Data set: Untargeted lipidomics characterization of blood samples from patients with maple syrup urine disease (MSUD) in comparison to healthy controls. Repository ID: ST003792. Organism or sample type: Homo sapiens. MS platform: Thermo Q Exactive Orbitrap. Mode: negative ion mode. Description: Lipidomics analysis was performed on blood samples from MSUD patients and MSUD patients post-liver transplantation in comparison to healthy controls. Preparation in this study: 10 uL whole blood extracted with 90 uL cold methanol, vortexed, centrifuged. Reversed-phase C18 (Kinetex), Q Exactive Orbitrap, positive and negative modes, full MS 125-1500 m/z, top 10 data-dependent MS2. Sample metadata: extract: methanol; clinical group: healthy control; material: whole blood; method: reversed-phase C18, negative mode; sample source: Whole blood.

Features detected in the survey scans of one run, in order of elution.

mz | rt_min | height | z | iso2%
699.478 | 3.37 | 1.1e5 | - | -
297.047 | 3.37 | 6.2e4 | - | -
1413.882 | 3.39 | 2.0e5 | - | -
1316.088 | 3.39 | 9.2e4 | - | -
927.679 | 3.43 | 2.3e5 | - | -
1076.788 | 3.43 | 2.3e5 | - | -
235.979 | 3.43 | 4.2e4 | - | -
908.675 | 3.45 | 2.3e5 | - | -
720.615 | 3.45 | 1.4e5 | - | -
793.587 | 3.45 | 7.7e4 | - | -
677.449 | 3.45 | 6.7e4 | - | -
910.692 | 3.47 | 1.9e5 | 1 | -
665.537 | 3.47 | 1.8e5 | - | -
639.521 | 3.47 | 1.7e5 | - | -
757.625 | 3.47 | 1.2e5 | - | -
869.611 | 3.47 | 6.3e4 | - | -
375.294 | 3.47 | 5.8e4 | - | -
988.773 | 3.50 | 2.3e5 | - | -
149.008 | 3.50 | 6.0e4 | - | -
728.596 | 3.52 | 2.4e5 | - | -
825.684 | 3.52 | 1.9e5 | - | -
696.615 | 3.52 | 1.8e5 | - | -
1139.877 | 3.52 | 1.3e5 | 1 | -
1069.926 | 3.52 | 1.3e5 | - | -
662.609 | 3.52 | 1.2e5 | - | -
902.699 | 3.52 | 1.1e5 | - | -
1015.719 | 3.52 | 1.1e5 | - | -
727.622 | 3.52 | 1.0e5 | - | -
763.588 | 3.54 | 2.0e5 | 1 | -
451.452 | 3.54 | 1.2e5 | - | -
1153.893 | 3.54 | 1.1e5 | - | -
1125.862 | 3.54 | 1.1e5 | 1 | -
919.720 | 3.54 | 7.2e4 | - | -
1097.956 | 3.54 | 6.6e4 | 1 | -
972.806 | 3.56 | 2.3e5 | - | -
954.753 | 3.56 | 2.1e5 | 1 | -
1004.770 | 3.56 | 2.1e5 | - | -
638.611 | 3.56 | 1.9e5 | - | -
930.886 | 3.56 | 1.8e5 | - | -
750.660 | 3.56 | 1.6e5 | 1 | -
813.689 | 3.56 | 1.5e5 | - | -
969.725 | 3.56 | 1.3e5 | - | -
764.677 | 3.56 | 1.2e5 | - | -
946.742 | 3.56 | 1.1e5 | - | -
986.822 | 3.56 | 1.1e5 | - | -
777.680 | 3.56 | 9.6e4 | - | -
737.470 | 3.56 | 6.9e4 | - | -
944.774 | 3.56 | 6.0e4 | - | -
1132.837 | 3.56 | 5.7e4 | - | -
862.692 | 3.56 | 2.3e5 | - | -
788.639 | 3.56 | 2.2e5 | - | -
834.636 | 3.56 | 1.7e5 | - | -
1006.784 | 3.56 | 1.1e5 | - | -
776.677 | 3.56 | 1.1e5 | - | -
762.661 | 3.56 | 7.9e4 | - | -
847.626 | 3.56 | 7.6e4 | - | -
921.739 | 3.56 | 6.2e4 | - | -
752.678 | 3.57 | 2.0e5 | - | -
938.721 | 3.57 | 1.9e5 | 1 | -
605.446 | 3.57 | 1.9e5 | 1 | -
729.636 | 3.57 | 1.6e5 | - | -
836.653 | 3.57 | 1.1e5 | - | -
223.082 | 3.57 | 5.2e4 | - | -
983.741 | 3.60 | 2.5e5 | 1 | -
989.779 | 3.60 | 1.4e5 | - | -
973.768 | 3.60 | 1.0e5 | - | -
971.755 | 3.60 | 4.4e4 | - | -
1032.800 | 3.61 | 1.8e5 | - | -
929.743 | 3.61 | 1.6e5 | - | -
678.641 | 3.61 | 1.3e5 | - | -
778.692 | 3.61 | 1.2e5 | - | -
762.623 | 3.61 | 1.1e5 | - | -
519.391 | 3.61 | 5.2e4 | - | -
790.654 | 3.63 | 2.3e5 | - | -
988.837 | 3.63 | 2.1e5 | - | -
812.653 | 3.63 | 1.6e5 | - | -
932.900 | 3.63 | 1.5e5 | - | -
740.677 | 3.63 | 1.5e5 | - | -
946.790 | 3.63 | 9.1e4 | - | -
975.783 | 3.63 | 6.0e4 | - | -
766.693 | 3.63 | 5.5e4 | - | -
701.542 | 3.63 | 5.4e4 | - | -
320.997 | 3.63 | 4.3e4 | - | -
793.584 | 3.63 | 3.8e4 | - | -
740.523 | 3.63 | 3.5e4 | - | -
662.645 | 3.64 | 2.5e5 | 1 | 16
754.693 | 3.64 | 2.2e5 | 1 | -
718.671 | 3.64 | 1.1e5 | - | -
891.728 | 3.64 | 1.0e5 | - | -
848.652 | 3.64 | 8.9e4 | - | -
942.753 | 3.64 | 6.7e4 | - | -
745.559 | 3.64 | 5.6e4 | - | -
780.708 | 3.64 | 4.1e4 | - | -
536.382 | 3.64 | 3.2e4 | - | -
1010.816 | 3.65 | 2.5e5 | 1 | -
726.644 | 3.65 | 1.6e5 | 1 | -
958.745 | 3.65 | 1.5e5 | 1 | -
706.672 | 3.65 | 1.2e5 | 1 | -
905.750 | 3.65 | 7.8e4 | - | -
822.633 | 3.65 | 4.9e4 | 1 | -
